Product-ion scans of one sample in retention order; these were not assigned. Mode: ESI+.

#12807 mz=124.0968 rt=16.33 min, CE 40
83.0603 [1000]  89.0597 [194]  107.0610 [150]  112.0397 [162]

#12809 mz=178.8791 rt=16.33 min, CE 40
100.9883 [303]  160.1613 [210]  160.9646 [1000]

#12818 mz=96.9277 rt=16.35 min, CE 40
53.5625 [40]  63.6822 [43]  69.6215 [40]  72.2699 [45]  76.2521 [36]
84.1346 [39]  96.9276 [1000]

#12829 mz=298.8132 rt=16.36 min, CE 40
160.9013 [161]  176.8752 [1000]

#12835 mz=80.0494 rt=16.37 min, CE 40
56.7834 [20]  65.9123 [16]  80.0494 [1000]

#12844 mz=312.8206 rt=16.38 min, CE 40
91.0542 [1000]  149.0234 [418]  193.1339 [42]  194.8988 [166]  210.8714 [47]
312.8210 [339]

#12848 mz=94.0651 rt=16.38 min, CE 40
81.3761 [13]  94.0650 [1000]

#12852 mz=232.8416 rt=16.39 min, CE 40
176.8752 [1000]

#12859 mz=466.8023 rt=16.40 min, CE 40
110.1120 [45]  187.8566 [61]  250.8076 [751]  252.8830 [1000]  366.7508 [641]
422.7199 [82]

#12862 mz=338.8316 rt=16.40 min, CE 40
176.8752 [1000]  232.8420 [92]

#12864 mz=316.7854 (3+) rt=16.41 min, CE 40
176.8753 [653]  178.8734 [1000]

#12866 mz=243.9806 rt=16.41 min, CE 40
100.5463 [44]  243.9803 [1000]

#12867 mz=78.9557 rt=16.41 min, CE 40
61.0107 [312]  62.0185 [76]  63.9978 [1000]  78.9558 [201]

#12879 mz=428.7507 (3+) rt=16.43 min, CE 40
91.0568 [78]  98.9840 [95]  149.0448 [249]  167.0553 [347]  214.9263 [79]
225.0419 [99]  231.0014 [103]  234.8718 [62]  250.8075 [777]  252.8828 [1000]
324.9867 [112]  342.9960 [123]  359.0283 [848]  366.7503 [810]

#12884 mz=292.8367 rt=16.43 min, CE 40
51.9426 [63]  232.2525 [139]  274.8259 [405]  292.8363 [1000]

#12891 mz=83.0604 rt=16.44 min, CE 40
55.0544 [419]  55.1246 [58]  62.5755 [54]  69.5545 [54]  75.4739 [58]
83.0603 [1000]

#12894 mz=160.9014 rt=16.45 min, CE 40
101.0594 [29]  105.0346 [21]  105.0703 [19]  133.0647 [126]  160.9013 [1000]

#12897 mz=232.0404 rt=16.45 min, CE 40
79.0772 [255]  127.1116 [347]  140.8662 [337]  143.1280 [279]  160.9662 [496]
176.8751 [383]  228.9623 [1000]  230.2646 [326]

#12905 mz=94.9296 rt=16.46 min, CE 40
67.0541 [68]  94.9296 [1000]

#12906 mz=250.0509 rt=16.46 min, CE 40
156.1501 [21]  160.9669 [363]  250.0509 [1000]

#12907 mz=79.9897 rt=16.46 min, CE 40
80.0248 [21]  80.0494 [1000]

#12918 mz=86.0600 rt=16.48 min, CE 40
69.0335 [53]  86.0599 [1000]

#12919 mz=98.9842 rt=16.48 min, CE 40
62.0074 [20]  71.0490 [42]  81.0695 [22]  82.0289 [40]  98.9841 [1000]

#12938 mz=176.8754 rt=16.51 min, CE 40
158.9606 [1000]  176.8751 [52]

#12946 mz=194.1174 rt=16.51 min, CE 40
72.0807 [80]  98.9841 [169]  158.9606 [540]  176.9712 [1000]

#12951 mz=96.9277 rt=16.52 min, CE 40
55.0180 [255]  55.0545 [243]  69.0700 [191]  79.0537 [223]  96.9275 [1000]

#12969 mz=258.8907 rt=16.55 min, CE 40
172.1302 [540]  178.9507 [599]  245.8604 [500]  251.2187 [533]  258.8898 [1000]

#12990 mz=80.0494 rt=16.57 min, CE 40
80.0244 [20]  80.0494 [1000]

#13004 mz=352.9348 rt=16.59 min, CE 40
98.9841 [148]  158.9607 [531]  176.9712 [1000]

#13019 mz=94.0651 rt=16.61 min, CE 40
79.2784 [13]  82.4900 [14]  94.0650 [1000]

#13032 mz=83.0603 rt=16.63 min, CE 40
55.0544 [436]  74.0040 [64]  83.0603 [1000]

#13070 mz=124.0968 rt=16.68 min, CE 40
83.0604 [1000]  107.0602 [411]  107.0692 [193]  112.0384 [149]

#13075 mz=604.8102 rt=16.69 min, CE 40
73.4823 [116]  101.1805 [119]  172.8009 [123]  228.4505 [557]  252.8831 [1000]
304.3009 [191]

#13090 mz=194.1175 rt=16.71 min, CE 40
72.0806 [85]  98.9840 [159]  158.9606 [523]  176.9710 [1000]

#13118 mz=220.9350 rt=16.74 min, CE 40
202.9244 [1000]  206.1630 [118]  220.9349 [479]

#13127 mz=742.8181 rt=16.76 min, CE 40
62.8529 [47]  161.6779 [43]  168.3983 [44]  168.5061 [49]  200.4284 [52]
214.9270 [1000]  232.3945 [76]  390.8905 [144]

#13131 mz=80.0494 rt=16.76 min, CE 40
53.0389 [12]  62.2461 [10]  80.0494 [1000]

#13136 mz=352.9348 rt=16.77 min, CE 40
98.9840 [153]  158.9606 [453]  176.9711 [1000]

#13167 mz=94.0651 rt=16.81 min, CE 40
57.7585 [15]  75.8061 [14]  84.0079 [14]  94.0651 [1000]

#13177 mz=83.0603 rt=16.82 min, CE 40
51.9075 [50]  55.0544 [321]  83.0603 [1000]

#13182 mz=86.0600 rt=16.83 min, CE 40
69.0334 [59]  86.0599 [1000]

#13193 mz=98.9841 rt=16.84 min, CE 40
57.0335 [14]  71.0492 [27]  81.0693 [19]  82.0285 [37]  98.9841 [1000]

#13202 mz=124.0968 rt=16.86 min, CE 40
83.0604 [1000]  89.0593 [202]  96.0444 [232]  107.0602 [359]

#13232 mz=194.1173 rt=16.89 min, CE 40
72.0807 [69]  98.9841 [169]  158.9606 [560]  176.9711 [1000]

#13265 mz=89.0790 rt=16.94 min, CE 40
61.0478 [49]  71.0683 [54]  72.0443 [538]  72.0807 [45]  89.0788 [1000]

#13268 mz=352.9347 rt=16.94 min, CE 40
98.9840 [169]  158.9606 [592]  176.9712 [1000]

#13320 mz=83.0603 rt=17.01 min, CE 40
55.0543 [390]  71.9788 [47]  83.0602 [1000]

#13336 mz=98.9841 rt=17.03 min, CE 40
57.0335 [15]  71.0489 [30]  81.0698 [22]  82.0286 [29]  98.9841 [1000]

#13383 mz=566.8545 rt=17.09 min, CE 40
161.0833 [99]  214.9266 [1000]  231.0941 [192]  301.3250 [98]

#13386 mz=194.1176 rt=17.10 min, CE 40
72.0808 [63]  98.9840 [163]  158.9606 [516]  176.9711 [1000]

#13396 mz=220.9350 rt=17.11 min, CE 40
202.9244 [1000]  206.1623 [154]  220.9349 [458]

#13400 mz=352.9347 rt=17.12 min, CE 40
98.9840 [131]  158.9606 [457]  176.9711 [1000]

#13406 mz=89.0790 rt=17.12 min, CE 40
61.0480 [58]  71.0680 [53]  72.0443 [575]  85.0703 [43]  89.0788 [1000]

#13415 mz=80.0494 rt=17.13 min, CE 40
53.0389 [11]  80.0493 [1000]

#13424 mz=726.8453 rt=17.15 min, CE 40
198.9530 [1000]  228.9220 [60]  356.8917 [55]  374.9137 [474]  392.9132 [146]
550.8688 [73]

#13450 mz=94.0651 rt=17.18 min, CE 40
59.0409 [12]  69.4754 [13]  78.4318 [13]  87.3877 [15]  94.0651 [1000]

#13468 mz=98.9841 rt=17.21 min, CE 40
71.0489 [37]  80.9738 [22]  81.0697 [12]  81.0926 [12]  82.0286 [25]
98.9840 [1000]

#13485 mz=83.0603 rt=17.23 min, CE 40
53.3273 [58]  55.0543 [417]  78.5595 [53]  83.0602 [1000]

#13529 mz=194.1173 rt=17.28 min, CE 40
72.0807 [76]  98.9841 [166]  158.9605 [512]  176.9711 [1000]

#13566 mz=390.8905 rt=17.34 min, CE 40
72.9142 [60]  72.9742 [59]  94.0196 [71]  149.0233 [576]  152.0964 [65]
167.0337 [106]  214.9275 [1000]  233.1004 [83]

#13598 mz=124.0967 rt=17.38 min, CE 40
83.0602 [1000]  96.0438 [158]  107.0604 [332]

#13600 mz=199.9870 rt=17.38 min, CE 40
158.9604 [1000]  176.9710 [191]

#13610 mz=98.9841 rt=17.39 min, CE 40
57.0336 [14]  71.0490 [37]  82.0287 [29]  98.9840 [1000]

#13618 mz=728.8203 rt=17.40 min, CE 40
98.9840 [84]  158.9608 [256]  176.9711 [644]  340.8730 [43]  358.8830 [142]
376.8929 [751]  394.8940 [199]  552.8502 [1000]

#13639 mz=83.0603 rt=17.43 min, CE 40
55.0543 [482]  83.0603 [1000]

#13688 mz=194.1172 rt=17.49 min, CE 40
72.0807 [75]  98.9841 [152]  158.9605 [492]  176.9711 [1000]

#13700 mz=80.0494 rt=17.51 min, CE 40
50.5420 [11]  80.0494 [1000]

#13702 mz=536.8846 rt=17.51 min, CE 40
73.0467 [125]  91.0574 [93]  141.0116 [81]  158.9607 [168]  167.0558 [160]
168.0544 [73]  202.9673 [1000]  220.9780 [187]  299.0610 [238]  300.0621 [315]
342.9106 [162]  360.9211 [954]  416.0346 [92]  536.8866 [91]

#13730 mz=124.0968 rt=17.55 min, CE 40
83.0602 [1000]  89.0593 [271]  96.0443 [282]  107.0695 [191]

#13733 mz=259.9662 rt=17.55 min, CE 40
218.9388 [79]  236.9502 [1000]

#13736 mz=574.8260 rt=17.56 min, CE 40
198.9527 [135]  232.1822 [129]  398.8751 [1000]  416.8730 [998]  574.8273 [99]

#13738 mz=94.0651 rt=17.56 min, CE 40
73.0324 [14]  78.6915 [15]  94.0650 [1000]

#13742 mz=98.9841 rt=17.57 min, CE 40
57.0837 [11]  71.0490 [31]  80.9734 [15]  82.0287 [39]  98.9840 [1000]

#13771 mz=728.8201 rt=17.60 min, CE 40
98.9839 [102]  158.9604 [287]  176.9711 [617]  198.9536 [40]  280.8958 [42]
340.8731 [42]  358.8837 [161]  376.8922 [651]  394.8934 [156]  552.8495 [1000]

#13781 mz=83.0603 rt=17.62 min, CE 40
55.0544 [450]  66.4280 [60]  74.1127 [52]  83.0603 [1000]

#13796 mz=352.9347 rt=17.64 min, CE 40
98.9840 [151]  158.9605 [493]  176.9711 [1000]

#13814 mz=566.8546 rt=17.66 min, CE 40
60.7562 [178]  97.8239 [164]  111.5906 [159]  214.9280 [1000]  366.3988 [187]
556.3624 [194]

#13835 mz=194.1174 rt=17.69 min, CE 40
72.0806 [70]  98.9840 [169]  158.9606 [570]  176.9711 [1000]

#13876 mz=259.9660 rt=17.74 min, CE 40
218.9395 [104]  236.9501 [1000]

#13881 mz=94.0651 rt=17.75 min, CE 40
83.9384 [13]  94.0650 [1000]

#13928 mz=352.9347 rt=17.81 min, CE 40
98.9841 [158]  158.9606 [488]  176.9712 [1000]

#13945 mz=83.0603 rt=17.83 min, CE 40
55.0543 [434]  66.6540 [52]  83.0602 [1000]

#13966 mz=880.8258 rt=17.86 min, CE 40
98.9843 [75]  158.9607 [230]  176.9711 [1000]  352.9346 [497]

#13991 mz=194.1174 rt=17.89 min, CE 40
72.0808 [81]  98.9842 [154]  158.9607 [534]  176.9712 [1000]

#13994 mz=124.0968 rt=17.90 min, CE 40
83.0602 [1000]  89.0595 [270]  96.0442 [170]  112.0388 [219]

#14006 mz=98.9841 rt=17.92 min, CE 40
71.0492 [35]  79.0540 [24]  81.0698 [18]  82.0287 [32]  83.9462 [11]
98.9842 [1000]

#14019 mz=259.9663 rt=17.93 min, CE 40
218.9393 [84]  236.9502 [1000]

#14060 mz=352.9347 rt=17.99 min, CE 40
98.9841 [158]  158.9606 [481]  176.9711 [1000]

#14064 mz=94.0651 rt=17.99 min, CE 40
78.3441 [16]  94.0651 [1000]

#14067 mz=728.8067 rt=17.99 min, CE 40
98.9840 [81]  158.9606 [232]  176.9711 [694]  340.8718 [65]  358.8819 [162]
376.8923 [874]  394.8931 [170]  552.8504 [1000]

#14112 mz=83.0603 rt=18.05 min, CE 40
55.0544 [354]  55.5369 [46]  83.0603 [1000]

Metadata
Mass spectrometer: Thermo Q Exactive HF-X Orbitrap
Run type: pooled QC
Method: data-dependent MS/MS, positive mode
Run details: chromatography: HILIC; SeQuant ZIC- pHILIC (150 x 2.1mm,5um); material: Brain
Title: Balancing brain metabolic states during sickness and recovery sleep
